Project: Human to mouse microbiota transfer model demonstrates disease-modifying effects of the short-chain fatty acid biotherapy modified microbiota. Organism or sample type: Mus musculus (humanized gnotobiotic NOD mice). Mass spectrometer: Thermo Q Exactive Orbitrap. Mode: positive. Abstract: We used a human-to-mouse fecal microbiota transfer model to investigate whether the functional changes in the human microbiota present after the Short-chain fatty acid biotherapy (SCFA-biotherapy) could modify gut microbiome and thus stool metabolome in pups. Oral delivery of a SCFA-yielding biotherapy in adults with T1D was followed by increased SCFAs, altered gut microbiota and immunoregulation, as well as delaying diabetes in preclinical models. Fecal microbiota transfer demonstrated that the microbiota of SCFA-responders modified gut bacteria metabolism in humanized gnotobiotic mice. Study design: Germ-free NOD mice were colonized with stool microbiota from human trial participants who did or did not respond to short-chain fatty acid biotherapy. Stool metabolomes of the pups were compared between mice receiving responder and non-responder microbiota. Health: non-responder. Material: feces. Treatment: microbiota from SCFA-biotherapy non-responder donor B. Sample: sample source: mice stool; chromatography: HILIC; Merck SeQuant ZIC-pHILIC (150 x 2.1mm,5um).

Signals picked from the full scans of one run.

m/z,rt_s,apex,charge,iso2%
455.1167,530,1.3e6,-,-
123.0444,530,1.3e6,-,-
317.1354,530,1.3e6,-,-
283.1655,530,1.3e6,-,-
201.0764,530,1.3e6,-,-
435.2364,531,2.7e6,-,-
283.0799,531,1.8e6,-,-
424.2090,531,1.2e6,-,-
278.1248,532,5.0e6,-,-
343.1518,532,4.0e6,-,-
215.1395,532,3.0e6,-,-
204.0443,532,2.5e6,-,-
298.1413,532,1.9e6,-,-
156.0772,532,1.6e6,-,-
255.1071,532,1.2e6,-,-
273.1173,532,3.2e6,-,-
258.1183,532,2.0e6,-,-
244.0986,532,1.5e6,-,-
221.0927,532,1.2e6,-,-
242.1392,532,1.2e6,-,-
407.1941,533,2.6e6,-,-
214.0711,533,2.0e6,-,-
250.0715,533,1.2e6,-,-
323.1608,534,3.0e6,-,-
192.0774,535,1.5e6,-,-
204.0872,536,5.3e6,-,-
238.0938,536,2.9e6,-,-
279.0957,536,2.3e6,-,-
465.2720,536,2.1e6,-,-
383.1818,536,2.1e6,-,-
360.1289,536,1.7e6,-,-
166.1079,536,1.5e6,-,-
292.1915,536,1.2e6,-,-
301.1393,537,3.1e6,-,-
260.0926,537,2.6e6,-,-
136.0761,537,2.0e6,-,-
110.0715,537,1.3e6,-,-
441.1892,537,1.3e6,-,-
432.1502,537,1.3e6,-,-
254.1242,538,4.2e6,-,-
333.1447,538,2.1e6,-,-
318.0982,538,1.8e6,-,-
304.0822,538,1.5e6,-,-
255.1453,538,1.4e6,-,-
394.1980,538,1.4e6,-,-
234.0771,539,4.7e6,-,-
300.1208,539,4.6e6,1,-
376.2238,539,1.3e6,-,-
299.1235,540,4.0e6,-,-
332.1709,540,3.2e6,-,-
330.1183,540,2.7e6,-,-
294.0973,540,2.2e6,-,-
259.0806,540,2.2e6,-,-
364.1595,540,1.5e6,-,-
246.1235,541,1.8e6,-,-
406.1594,541,1.3e6,-,-
230.0486,542,4.4e6,-,-
357.1835,542,3.4e6,-,-
330.1821,542,2.3e6,-,-
190.0718,542,1.6e6,-,-
421.1609,542,1.6e6,-,-
306.1820,542,1.3e6,-,-
382.2087,542,1.2e6,-,-
231.1343,542,3.2e6,-,-
376.1592,542,3.2e6,-,-
358.1640,542,1.2e6,-,-
234.1341,543,4.7e6,-,-
99.0554,543,2.1e6,-,-
178.0868,543,1.3e6,-,-
289.2127,544,4.6e6,-,-
210.0879,544,3.8e6,-,-
237.0869,544,2.8e6,-,-
185.0815,544,1.5e6,-,-
422.1662,544,1.5e6,-,-
248.0783,544,1.2e6,-,-
209.1025,545,3.4e6,-,-
231.1143,545,2.7e6,-,-
114.0552,545,2.4e6,-,-
240.1348,545,1.9e6,-,-
337.1763,545,1.4e6,-,-
117.0548,546,5.1e6,-,-
316.1384,546,3.8e6,-,-
332.1609,546,3.0e6,-,-
248.1034,546,1.5e6,-,-
233.1136,547,1.6e6,-,-
317.1710,547,1.4e6,-,-
304.1026,547,1.3e6,-,-
296.1625,548,2.5e6,-,-
298.1476,548,2.3e6,-,-
349.1606,548,2.3e6,-,-
255.0979,548,1.7e6,-,-
186.1242,548,1.7e6,-,-
180.1306,548,1.7e6,-,-
380.1554,548,1.5e6,-,-
254.1391,549,5.1e6,-,-
297.1812,549,1.6e6,-,-
361.1638,549,1.6e6,-,-
362.2074,549,1.3e6,-,-
586.1777,549,1.3e6,-,-
274.1292,550,6.1e6,-,-
